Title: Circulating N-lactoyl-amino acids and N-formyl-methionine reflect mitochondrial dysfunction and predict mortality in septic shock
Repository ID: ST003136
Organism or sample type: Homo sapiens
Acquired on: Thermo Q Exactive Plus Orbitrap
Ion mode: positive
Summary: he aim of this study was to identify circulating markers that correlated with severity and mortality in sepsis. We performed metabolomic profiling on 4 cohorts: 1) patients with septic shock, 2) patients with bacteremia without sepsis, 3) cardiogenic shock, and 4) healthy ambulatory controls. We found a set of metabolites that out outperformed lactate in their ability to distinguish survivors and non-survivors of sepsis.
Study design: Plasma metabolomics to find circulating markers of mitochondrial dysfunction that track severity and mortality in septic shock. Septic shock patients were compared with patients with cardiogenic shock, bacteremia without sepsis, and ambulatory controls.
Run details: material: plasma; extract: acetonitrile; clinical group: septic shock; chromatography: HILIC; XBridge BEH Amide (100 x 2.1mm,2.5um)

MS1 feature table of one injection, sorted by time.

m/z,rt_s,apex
145.097,148,7.2e5
273.127,148,5.3e5
334.165,148,2.5e5
273.059,148,1.9e5
109.032,148,1.9e5
453.175,148,1.6e5
509.142,148,1.4e5
196.144,148,1.3e5
488.213,149,7.2e5
167.056,149,4.1e5
500.077,149,3.6e5
687.185,149,2.6e5
471.186,149,2.3e5
230.048,149,2.2e5
141.004,149,2.1e5
295.154,149,2.0e5
230.065,149,1.8e5
492.187,149,1.2e5
167.079,150,5.1e5
168.102,150,3.8e5
292.025,150,1.7e5
96.044,153,3.8e5
115.050,153,2.8e5
196.094,153,1.3e5
304.019,154,1.1e6
302.233,154,1.0e6
318.134,154,4.9e5
362.097,154,3.3e5
313.220,154,3.3e5
388.306,154,1.4e5
102.066,155,5.4e5
86.060,157,1.5e6
134.081,157,7.1e5
140.071,157,1.4e5
312.217,159,1.6e6
115.050,159,9.9e5
172.040,159,8.6e5
318.094,159,5.4e5
550.171,159,5.4e5
305.099,159,3.9e5
324.045,159,2.8e5
234.043,159,2.2e5
548.192,159,2.1e5
247.050,159,1.8e5
345.188,159,1.2e5
356.243,160,1.6e6
113.071,160,6.2e5
180.088,160,6.1e5
336.217,160,5.5e5
174.091,160,4.6e5
430.128,160,4.3e5
322.180,160,4.2e5
298.120,160,3.1e5
221.065,160,2.0e5
196.083,160,1.9e5
387.293,160,1.7e5
85.028,160,1.5e5
382.259,160,1.2e5
150.058,161,1.5e6
199.083,161,1.4e6
300.217,161,1.2e6
160.043,161,1.1e6
114.037,161,4.3e5
210.076,161,3.3e5
171.088,161,3.2e5
996.298,161,2.8e5
98.060,161,2.5e5
139.050,161,2.4e5
330.228,161,2.4e5
656.224,161,2.3e5
211.119,161,2.0e5
245.096,161,1.8e5
247.108,161,1.5e5
186.112,162,9.7e5
129.085,162,6.8e5
187.083,162,6.2e5
144.077,162,2.9e5
596.260,162,2.4e5
99.055,162,1.3e5
676.214,162,1.2e5
154.097,163,1.6e6
209.065,166,3.7e5
168.090,166,2.0e5
311.205,167,1.8e6
136.076,167,1.4e6
142.061,167,1.3e6
387.122,167,8.8e5
512.335,167,4.6e5
344.222,167,1.8e5
177.102,167,1.7e5
663.244,167,1.6e5
132.044,167,1.6e5
398.239,167,1.5e5
97.065,167,1.4e5
146.081,168,4.5e5
129.079,168,3.2e5
509.171,168,2.4e5
122.027,168,1.6e5
235.119,169,1.7e6
95.060,169,2.6e5
